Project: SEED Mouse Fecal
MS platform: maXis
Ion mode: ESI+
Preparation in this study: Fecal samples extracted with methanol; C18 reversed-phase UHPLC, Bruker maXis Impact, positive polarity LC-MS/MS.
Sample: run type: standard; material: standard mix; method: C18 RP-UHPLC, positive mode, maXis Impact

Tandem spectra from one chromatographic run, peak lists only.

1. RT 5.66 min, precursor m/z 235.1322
Peak: 84.997 / 0.509
Peak: 123.082 / 0.532
Peak: 139.005 / 0.554
Peak: 177.049 / 0.401
Peak: 184.116 / 0.694
Peak: 212.107 / 1.000

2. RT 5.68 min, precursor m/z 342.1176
Peak: 97.068 / 0.031
Peak: 184.108 / 0.039
Peak: 185.114 / 0.042
Peak: 212.108 / 0.118
Peak: 213.113 / 0.049
Peak: 268.098 / 1.000
Peak: 269.100 / 0.174
Peak: 280.067 / 0.049
Peak: 298.073 / 0.061
Peak: 305.082 / 0.031
Peak: 314.089 / 0.065
Peak: 316.087 / 0.100
Peak: 319.094 / 0.074
Peak: 328.098 / 0.107
Peak: 333.113 / 0.048
Peak: 334.101 / 0.059
Peak: 342.117 / 0.074

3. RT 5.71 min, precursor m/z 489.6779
Peak: 268.097 / 0.551
Peak: 269.099 / 0.087
Peak: 305.082 / 0.176
Peak: 314.086 / 0.270
Peak: 315.091 / 0.067
Peak: 316.087 / 0.075
Peak: 319.097 / 0.228
Peak: 328.101 / 0.649
Peak: 329.104 / 0.126
Peak: 333.113 / 0.683
Peak: 334.095 / 0.094
Peak: 335.109 / 0.058
Peak: 336.119 / 0.081
Peak: 342.070 / 0.074
Peak: 342.117 / 1.000
Peak: 343.122 / 0.143
Peak: 370.098 / 0.099
Peak: 388.112 / 0.073

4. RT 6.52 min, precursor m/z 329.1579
Peak: 106.085 / 0.364
Peak: 109.100 / 0.436
Peak: 111.080 / 0.568
Peak: 115.076 / 0.464
Peak: 121.101 / 0.577
Peak: 123.083 / 0.691
Peak: 125.060 / 0.595
Peak: 138.065 / 0.632
Peak: 139.005 / 0.732
Peak: 177.094 / 0.414
Peak: 183.061 / 0.577
Peak: 197.079 / 1.000
Peak: 233.154 / 0.414
Peak: 255.116 / 0.591
Peak: 312.338 / 0.718
Peak: 327.085 / 0.450

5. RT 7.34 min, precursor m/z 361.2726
Peak: 109.103 / 0.056
Peak: 111.080 / 0.065
Peak: 115.076 / 0.056
Peak: 119.086 / 0.074
Peak: 121.102 / 0.104
Peak: 123.080 / 0.118
Peak: 139.074 / 0.059
Peak: 319.195 / 0.055
Peak: 361.272 / 1.000

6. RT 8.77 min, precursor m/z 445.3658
Peak: 123.042 / 0.134
Peak: 123.080 / 0.058
Peak: 137.059 / 0.042
Peak: 177.091 / 0.028
Peak: 181.086 / 0.075
Peak: 197.080 / 0.050
Peak: 209.079 / 0.065
Peak: 221.116 / 0.036
Peak: 223.096 / 0.045
Peak: 235.131 / 0.035
Peak: 237.112 / 0.039
Peak: 251.129 / 0.031
Peak: 255.118 / 0.033
Peak: 311.148 / 0.035
Peak: 329.157 / 0.033
Peak: 443.229 / 0.044
Peak: 443.346 / 0.080
Peak: 445.365 / 1.000

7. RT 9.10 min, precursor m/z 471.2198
Peak: 97.066 / 0.212
Peak: 123.042 / 1.000
Peak: 123.080 / 0.186
Peak: 137.057 / 0.217
Peak: 181.083 / 0.284
Peak: 193.082 / 0.361
Peak: 195.096 / 0.213
Peak: 197.079 / 0.334
Peak: 209.078 / 0.667
Peak: 211.094 / 0.165
Peak: 221.117 / 0.252
Peak: 223.093 / 0.415
Peak: 239.091 / 0.179
Peak: 255.124 / 0.207
Peak: 267.119 / 0.164
Peak: 281.138 / 0.188
Peak: 341.156 / 0.156
Peak: 469.242 / 0.248

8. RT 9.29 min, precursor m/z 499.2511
Peak: 109.101 / 0.211
Peak: 123.042 / 1.000
Peak: 123.083 / 0.173
Peak: 137.059 / 0.339
Peak: 164.079 / 0.233
Peak: 165.052 / 0.306
Peak: 179.070 / 0.185
Peak: 181.085 / 0.560
Peak: 193.084 / 0.228
Peak: 195.099 / 0.335
Peak: 197.076 / 0.299
Peak: 221.116 / 0.245
Peak: 237.110 / 0.208
Peak: 251.127 / 0.237
Peak: 253.105 / 0.238
Peak: 255.121 / 0.342
Peak: 295.151 / 0.187
Peak: 309.167 / 0.179

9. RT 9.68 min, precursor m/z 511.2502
Peak: 123.042 / 1.000
Peak: 123.082 / 0.333
Peak: 137.057 / 0.404
Peak: 165.053 / 0.400
Peak: 165.089 / 0.345
Peak: 179.067 / 0.363
Peak: 181.085 / 0.501
Peak: 193.084 / 0.658
Peak: 195.100 / 0.471
Peak: 197.080 / 0.419
Peak: 209.079 / 0.659
Peak: 237.110 / 0.585
Peak: 251.126 / 0.380
Peak: 267.121 / 0.538
Peak: 283.265 / 0.405
Peak: 311.144 / 0.386
Peak: 325.162 / 0.347
Peak: 509.268 / 0.471

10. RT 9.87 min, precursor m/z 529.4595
Peak: 123.042 / 0.114
Peak: 137.057 / 0.049
Peak: 179.068 / 0.034
Peak: 181.083 / 0.063
Peak: 193.085 / 0.035
Peak: 195.101 / 0.029
Peak: 197.081 / 0.041
Peak: 209.079 / 0.056
Peak: 211.093 / 0.035
Peak: 223.095 / 0.030
Peak: 237.109 / 0.027
Peak: 251.127 / 0.029
Peak: 253.106 / 0.026
Peak: 255.119 / 0.049
Peak: 267.120 / 0.053
Peak: 527.390 / 0.047
Peak: 527.441 / 0.135
Peak: 529.458 / 1.000

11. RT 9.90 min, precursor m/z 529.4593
Peak: 123.042 / 0.245
Peak: 123.081 / 0.047
Peak: 137.058 / 0.073
Peak: 179.070 / 0.037
Peak: 181.084 / 0.093
Peak: 193.086 / 0.043
Peak: 195.099 / 0.071
Peak: 197.078 / 0.074
Peak: 209.078 / 0.099
Peak: 211.094 / 0.044
Peak: 237.109 / 0.048
Peak: 255.121 / 0.081
Peak: 267.121 / 0.039
Peak: 325.163 / 0.044
Peak: 329.154 / 0.046
Peak: 527.394 / 0.056
Peak: 527.443 / 0.181
Peak: 529.460 / 1.000

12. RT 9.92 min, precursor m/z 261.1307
Peak: 109.065 / 0.055
Peak: 123.082 / 0.057
Peak: 261.130 / 1.000

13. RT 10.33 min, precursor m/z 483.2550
Peak: 123.042 / 1.000
Peak: 137.058 / 0.383
Peak: 181.083 / 0.544
Peak: 193.084 / 0.352
Peak: 195.099 / 0.361
Peak: 209.079 / 0.452
Peak: 221.115 / 0.387
Peak: 223.095 / 0.372
Peak: 235.131 / 0.389
Peak: 237.109 / 0.587
Peak: 251.128 / 0.354
Peak: 253.106 / 0.264
Peak: 255.121 / 0.386
Peak: 277.141 / 0.265
Peak: 293.138 / 0.303
Peak: 295.151 / 0.284
Peak: 481.246 / 0.320
Peak: 483.256 / 0.401

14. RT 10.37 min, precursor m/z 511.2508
Peak: 123.042 / 1.000
Peak: 137.058 / 0.320
Peak: 177.091 / 0.344
Peak: 181.084 / 0.463
Peak: 193.085 / 0.362
Peak: 195.099 / 0.325
Peak: 197.078 / 0.461
Peak: 207.100 / 0.257
Peak: 209.077 / 0.512
Peak: 223.095 / 0.275
Peak: 237.110 / 0.422
Peak: 249.112 / 0.225
Peak: 251.124 / 0.334
Peak: 256.265 / 0.228
Peak: 267.121 / 0.483
Peak: 323.146 / 0.232
Peak: 509.262 / 0.324
Peak: 511.253 / 0.236

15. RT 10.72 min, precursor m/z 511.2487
Peak: 121.062 / 0.322
Peak: 123.041 / 1.000
Peak: 137.058 / 0.395
Peak: 163.074 / 0.254
Peak: 179.068 / 0.277
Peak: 181.084 / 0.586
Peak: 193.085 / 0.262
Peak: 209.079 / 0.596
Peak: 211.096 / 0.302
Peak: 221.116 / 0.252
Peak: 223.093 / 0.342
Peak: 237.109 / 0.542
Peak: 251.091 / 0.294
Peak: 255.119 / 0.259
Peak: 256.265 / 0.248
Peak: 267.122 / 0.452
Peak: 509.269 / 0.317
Peak: 511.254 / 0.262

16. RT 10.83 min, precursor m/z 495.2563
Peak: 123.042 / 1.000
Peak: 137.057 / 0.513
Peak: 177.090 / 0.268
Peak: 179.068 / 0.308
Peak: 181.084 / 0.588
Peak: 193.083 / 0.664
Peak: 197.078 / 0.363
Peak: 209.078 / 0.351
Peak: 221.114 / 0.270
Peak: 223.095 / 0.274
Peak: 235.132 / 0.363
Peak: 237.111 / 0.387
Peak: 251.125 / 0.295
Peak: 253.107 / 0.231
Peak: 493.224 / 0.306
Peak: 493.273 / 0.276
Peak: 493.316 / 0.277
Peak: 495.261 / 0.233

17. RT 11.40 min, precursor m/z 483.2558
Peak: 123.042 / 1.000
Peak: 137.058 / 0.437
Peak: 179.067 / 0.273
Peak: 181.083 / 0.651
Peak: 183.064 / 0.294
Peak: 193.084 / 0.406
Peak: 197.078 / 0.368
Peak: 209.079 / 0.573
Peak: 223.093 / 0.370
Peak: 235.130 / 0.255
Peak: 237.110 / 0.418
Peak: 253.106 / 0.257
Peak: 255.122 / 0.360
Peak: 293.137 / 0.322
Peak: 295.152 / 0.345
Peak: 351.182 / 0.287
Peak: 481.249 / 0.368
Peak: 483.256 / 0.440

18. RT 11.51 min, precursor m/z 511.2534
Peak: 121.063 / 0.302
Peak: 123.042 / 1.000
Peak: 137.058 / 0.639
Peak: 165.054 / 0.267
Peak: 181.084 / 0.788
Peak: 191.068 / 0.270
Peak: 193.085 / 0.401
Peak: 195.100 / 0.451
Peak: 197.080 / 0.337
Peak: 209.079 / 0.843
Peak: 211.095 / 0.265
Peak: 221.116 / 0.369
Peak: 237.111 / 0.373
Peak: 253.108 / 0.267
Peak: 267.121 / 0.466
Peak: 283.265 / 0.299
Peak: 509.265 / 0.287
Peak: 511.249 / 0.347

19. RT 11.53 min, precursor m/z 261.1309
Peak: 259.125 / 0.039
Peak: 261.130 / 1.000

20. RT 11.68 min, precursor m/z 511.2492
Peak: 123.042 / 1.000
Peak: 137.057 / 0.441
Peak: 181.083 / 0.482
Peak: 193.082 / 0.509
Peak: 195.100 / 0.286
Peak: 197.079 / 0.348
Peak: 209.079 / 0.613
Peak: 211.094 / 0.222
Peak: 223.094 / 0.328
Peak: 237.110 / 0.377
Peak: 249.112 / 0.282
Peak: 251.126 / 0.257
Peak: 255.122 / 0.247
Peak: 265.104 / 0.220
Peak: 267.123 / 0.376
Peak: 283.263 / 0.286
Peak: 509.260 / 0.300
Peak: 509.302 / 0.253

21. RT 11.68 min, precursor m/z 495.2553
Peak: 121.063 / 0.292
Peak: 123.042 / 1.000
Peak: 137.058 / 0.521
Peak: 179.068 / 0.254
Peak: 181.085 / 0.483
Peak: 193.084 / 0.398
Peak: 195.101 / 0.329
Peak: 197.078 / 0.321
Peak: 209.080 / 0.534
Peak: 223.095 / 0.243
Peak: 237.108 / 0.229
Peak: 251.126 / 0.229
Peak: 267.121 / 0.223
Peak: 277.143 / 0.214
Peak: 295.155 / 0.229
Peak: 493.230 / 0.314
Peak: 493.311 / 0.300
Peak: 495.258 / 0.382

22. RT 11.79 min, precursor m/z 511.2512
Peak: 123.043 / 1.000
Peak: 137.058 / 0.270
Peak: 179.068 / 0.229
Peak: 181.084 / 0.449
Peak: 193.084 / 0.583
Peak: 195.100 / 0.326
Peak: 197.078 / 0.283
Peak: 209.079 / 0.408
Peak: 221.115 / 0.233
Peak: 223.096 / 0.253
Peak: 235.132 / 0.259
Peak: 237.110 / 0.367
Peak: 251.089 / 0.256
Peak: 253.104 / 0.202
Peak: 256.265 / 0.211
Peak: 267.122 / 0.403
Peak: 509.259 / 0.285
Peak: 511.251 / 0.220

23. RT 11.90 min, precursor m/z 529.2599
Peak: 123.042 / 1.000
Peak: 137.059 / 0.346
Peak: 179.069 / 0.293
Peak: 181.084 / 0.614
Peak: 193.084 / 0.256
Peak: 195.099 / 0.316
Peak: 197.080 / 0.425
Peak: 209.079 / 0.700
Peak: 211.094 / 0.390
Peak: 223.095 / 0.383
Peak: 237.110 / 0.257
Peak: 251.127 / 0.274
Peak: 255.122 / 0.360
Peak: 267.124 / 0.333
Peak: 283.118 / 0.232
Peak: 325.162 / 0.223
Peak: 329.156 / 0.247
Peak: 527.392 / 0.439

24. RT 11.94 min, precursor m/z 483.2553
Peak: 123.042 / 1.000
Peak: 137.058 / 0.390
Peak: 177.089 / 0.286
Peak: 181.084 / 0.720
Peak: 183.063 / 0.258
Peak: 193.082 / 0.377
Peak: 195.099 / 0.360
Peak: 197.077 / 0.358
Peak: 209.079 / 0.619
Peak: 221.117 / 0.282
Peak: 223.094 / 0.383
Peak: 235.131 / 0.354
Peak: 237.110 / 0.646
Peak: 251.126 / 0.296
Peak: 295.153 / 0.434
Peak: 353.195 / 0.252
Peak: 481.248 / 0.397
Peak: 483.259 / 0.304

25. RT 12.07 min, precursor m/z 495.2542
Peak: 123.042 / 1.000
Peak: 137.057 / 0.310
Peak: 181.084 / 0.394
Peak: 193.083 / 0.487
Peak: 195.099 / 0.392
Peak: 197.079 / 0.410
Peak: 209.079 / 0.430
Peak: 221.114 / 0.241
Peak: 223.094 / 0.364
Peak: 235.131 / 0.255
Peak: 237.110 / 0.563
Peak: 249.110 / 0.282
Peak: 251.125 / 0.381
Peak: 267.121 / 0.274
Peak: 271.116 / 0.241
Peak: 493.229 / 0.368
Peak: 493.277 / 0.269
Peak: 495.259 / 0.358
